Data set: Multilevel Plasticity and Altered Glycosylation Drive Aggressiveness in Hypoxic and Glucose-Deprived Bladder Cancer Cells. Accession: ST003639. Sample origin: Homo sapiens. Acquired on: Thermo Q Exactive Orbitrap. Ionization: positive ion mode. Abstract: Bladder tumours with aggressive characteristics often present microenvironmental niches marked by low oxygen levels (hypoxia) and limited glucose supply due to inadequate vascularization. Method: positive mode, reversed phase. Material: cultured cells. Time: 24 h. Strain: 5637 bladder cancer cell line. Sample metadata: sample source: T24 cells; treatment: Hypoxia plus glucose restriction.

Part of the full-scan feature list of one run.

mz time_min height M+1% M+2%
300.920 15.62 4.0e5 - -
145.035 15.64 5.8e6 4 7
165.983 15.64 5.5e5 - -
91.028 15.64 4.8e5 - -
205.972 15.64 4.4e5 - -
194.966 15.66 5.3e6 - -
166.971 15.66 1.9e6 - -
196.962 15.66 4.1e5 - -
89.507 15.68 7.1e6 - -
222.961 15.68 1.0e6 - -
154.990 15.70 2.1e7 - -
231.971 15.70 1.6e6 - -
152.995 15.70 1.4e6 - -
203.976 15.70 1.4e6 - -
110.522 15.70 9.8e5 - -
162.071 15.70 7.1e5 - -
143.040 15.72 4.7e7 4 -
219.948 15.72 1.8e6 - -
109.023 15.72 7.9e5 - -
246.946 15.72 6.9e5 - -
99.014 15.72 5.3e5 - -
215.993 15.72 4.7e5 - -
144.037 15.72 3.8e5 - -
328.915 15.72 3.6e5 - -
102.013 15.74 1.2e7 - -
247.943 15.74 3.4e6 4 -
138.995 15.74 8.4e5 - -
158.003 15.76 1.5e6 - -
511.472 15.76 5.5e5 30 -
147.034 15.76 4.2e5 - -
497.456 15.76 3.9e5 - -
171.034 15.78 3.6e5 - -
172.956 15.80 4.5e5 - -
110.522 15.82 1.0e6 - -
155.994 15.82 9.3e5 - -
121.027 15.84 3.6e5 - -
155.991 15.87 5.0e5 - -
81.521 15.89 5.3e6 - -
148.977 15.89 5.0e6 - -
88.510 15.89 5.9e5 - -
